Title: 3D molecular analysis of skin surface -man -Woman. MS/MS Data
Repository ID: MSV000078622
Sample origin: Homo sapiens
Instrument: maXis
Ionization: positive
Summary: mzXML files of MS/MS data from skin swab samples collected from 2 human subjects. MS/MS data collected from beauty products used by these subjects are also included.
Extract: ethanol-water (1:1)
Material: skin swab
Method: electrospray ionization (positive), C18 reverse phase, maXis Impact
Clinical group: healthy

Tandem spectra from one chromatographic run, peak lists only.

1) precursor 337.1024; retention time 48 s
Intense (over 33%): 132.9821 337.0996. Moderate (8 to 33%): 183.1016 221.1057 223.0931 259.8117 273.8955 295.2015 297.1437 321.1354 321.3067 335.2256.

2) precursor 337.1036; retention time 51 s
Intense (over 33%): 337.1037. Moderate (8 to 33%): 125.9868 185.0921 206.8905 210.8572 225.1016 241.1079 303.2237 313.1512. Faint (up to 8%): 241.9462.

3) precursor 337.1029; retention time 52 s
Intense (over 33%): 317.1109 337.1004. Moderate (8 to 33%): 151.0960 169.9532 183.0857 205.9610 233.0147 263.0592 335.0330.

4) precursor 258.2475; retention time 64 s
Intense (over 33%): 125.0634 137.0548 143.0967 185.1163 197.0222 197.9957 229.1478 238.1836 239.2353 241.1407 243.0245 256.2597.

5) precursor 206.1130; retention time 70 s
Intense (over 33%): 118.0652 188.0699 189.0718. Moderate (8 to 33%): 104.0490 115.0534 117.0582 119.0738 132.0826 141.9610 142.0606 144.0795 146.0584 174.9584 188.0279 191.9072. Faint (up to 8%): 189.1160.

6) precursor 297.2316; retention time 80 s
Intense (over 33%): 158.9061 181.9027 195.0217 257.2480 279.2317. Moderate (8 to 33%): 155.9344 174.0226 201.9222 225.1107 239.2337 240.2372 254.9141 258.2458 266.9832 276.2563 279.2816 297.2335.

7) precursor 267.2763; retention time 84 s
Intense (over 33%): 135.1137 205.1162 220.9342 229.2141 242.9500 246.2434 253.0866 265.1355 265.2522.

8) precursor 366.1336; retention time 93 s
Intense (over 33%): 178.9751 211.2448 252.1442 257.2424 276.8918 291.6902 324.1498 333.3303 335.9920 366.1391.

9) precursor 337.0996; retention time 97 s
Intense (over 33%): 337.1028. Moderate (8 to 33%): 156.8181 232.2105 293.8325 304.2230 313.2104 332.2448 335.1827. Faint (up to 8%): 177.1638 207.1398 221.9565 223.0966 223.2393 224.0877 261.1487 273.2180 276.2366 293.0381 319.7644 320.3341 329.1863.

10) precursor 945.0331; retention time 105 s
Intense (over 33%): 180.0870 329.1750 444.9775 536.7492 575.4995 577.1097 600.9767 665.3782 682.8551 807.9857 817.1600 934.7623. Moderate (8 to 33%): 779.6673 888.3325.

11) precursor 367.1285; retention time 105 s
Intense (over 33%): 365.1356. Moderate (8 to 33%): 161.9994 183.2337 224.7552 276.7326 297.1714 302.9359. Faint (up to 8%): 260.7624 267.0122 281.1304 295.1983 307.2677 361.7276.

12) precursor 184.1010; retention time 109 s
Intense (over 33%): 88.9300 97.9661 100.9300 116.9700 120.9469 141.9575 142.9589 143.9626 143.9960 159.9729 167.0699 169.0800 184.0999. Moderate (8 to 33%): 142.1842.

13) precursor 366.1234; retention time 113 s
Intense (over 33%): 123.9466 206.1385 219.1308 223.1264 281.8723 284.2498 311.8487 316.1126 319.1526 324.1465 325.1686 328.8542 337.1023 342.8972 361.3877.

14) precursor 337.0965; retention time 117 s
Intense (over 33%): 150.0068 181.0740 192.1167 193.0144 203.8981 212.1134 276.9877 279.0287 294.0506 295.1916 303.2409 311.1843 318.8749 334.0573 335.2163. Moderate (8 to 33%): 113.1272 225.0717.

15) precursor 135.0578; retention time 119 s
Intense (over 33%): 84.8320.

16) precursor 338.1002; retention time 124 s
Intense (over 33%): 246.8157 249.9336 252.0432 253.0237 287.9731 296.0988 299.1479 303.2516 311.0898 313.9363 318.2286.

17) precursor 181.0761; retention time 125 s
Intense (over 33%): 139.9619 141.9542 165.0641. Moderate (8 to 33%): 97.9705 112.9580 113.9608 118.9436 119.0869 123.9642 141.8686 142.0939 142.1651 142.9613 159.9743 159.9969 177.1346 181.0795. Faint (up to 8%): 162.8773.

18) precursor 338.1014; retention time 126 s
Intense (over 33%): 130.9951 182.9509 251.9007 276.2328 295.1539 295.1847 311.1807 318.8641 321.2106 323.1398 327.8222 335.7473 336.2836 336.3821 338.1033.

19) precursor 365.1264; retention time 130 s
Intense (over 33%): 104.0756 167.0392 172.7988 176.8754 248.8088 281.1378 309.3199 347.0675 359.2533. Moderate (8 to 33%): 87.0909 324.2113 361.7058.

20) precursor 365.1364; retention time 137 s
Intense (over 33%): 365.1362. Moderate (8 to 33%): 113.9630 263.3050 301.7944 337.1754 355.1828. Faint (up to 8%): 112.1178 127.0728 128.9577 154.8800 199.0029 236.8927 241.0927 264.0225 274.0709 274.7468 326.3398 338.8404 345.1862 359.2455 363.2252 363.2669.

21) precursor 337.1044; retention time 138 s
Intense (over 33%): 337.1067. Moderate (8 to 33%): 128.0665 131.0000 194.1780 207.2117 212.8972 237.2422 253.2204 294.2253 299.1897 324.0680 326.3795. Faint (up to 8%): 168.0982 251.0113 266.8958 295.1205 297.8863 299.3653 306.0626 313.1579 334.9426.

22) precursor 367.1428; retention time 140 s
Intense (over 33%): 365.1331. Moderate (8 to 33%): 119.0826 139.0053 181.0689 189.0423 232.8055 266.9867 283.1368 306.2817 319.1526 326.8433 331.1973 342.1752 344.2032 367.1427. Faint (up to 8%): 165.0079.

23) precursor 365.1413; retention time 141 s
Intense (over 33%): 113.9692 123.0440 155.1053 161.9767 168.8444 181.0819 202.8366 235.1280 243.1010 264.7988 279.1118 279.8771 299.0857 305.2476 313.2135 322.2531 328.9801 334.1118 347.9127 349.3211 357.4176 363.3156.

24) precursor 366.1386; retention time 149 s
Intense (over 33%): 151.0204 166.0835 225.9178 227.0291 304.2508 307.3415 342.3924 350.7702 363.9309 366.1381. Moderate (8 to 33%): 129.0887 260.9300 350.8559 363.6804 364.2271. Faint (up to 8%): 123.1347.

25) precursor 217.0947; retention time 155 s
Intense (over 33%): 82.0973 144.0782 165.0921 177.0392 217.0966. Moderate (8 to 33%): 103.0525 114.0734 125.9845 192.9895 199.0953.

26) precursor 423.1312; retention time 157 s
Intense (over 33%): 291.0863 407.4383. Moderate (8 to 33%): 123.0529 132.1138 139.0357 203.0465 223.0875 224.0905 255.9702 265.1423 267.1588 288.1048 292.0914 293.1742 337.1056 338.2065 357.1996 365.1315 368.2148 376.9704 383.0892 405.1835.

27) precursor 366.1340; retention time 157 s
Intense (over 33%): 243.1023 257.0317 285.1765 287.9899 288.9973 302.1399 309.2073 315.8116 318.9852 326.9833 333.2685 340.2153 351.1427 360.9145 364.3826.

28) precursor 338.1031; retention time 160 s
Intense (over 33%): 125.0927 131.0432 181.0448 224.0758 234.8629 250.0188 279.1056 281.8556 320.0387 338.1063. Moderate (8 to 33%): 336.3061.

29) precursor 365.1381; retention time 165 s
Intense (over 33%): 365.1328. Moderate (8 to 33%): 139.0049 167.0695 168.2189 193.0086 235.1094 297.0408 319.1531 363.2507. Faint (up to 8%): 197.2290 230.0042 339.9248 346.1622 347.1183.

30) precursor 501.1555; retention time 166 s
Intense (over 33%): 501.1584. Moderate (8 to 33%): 141.0588 159.0816 171.1096 189.0966 203.0292 206.0380 241.1478 255.1489 258.0823 262.0399 275.1487 299.1474 307.1036 325.0925 355.0582 358.0498 377.0047 435.0449 443.1276 447.7400 492.8413.
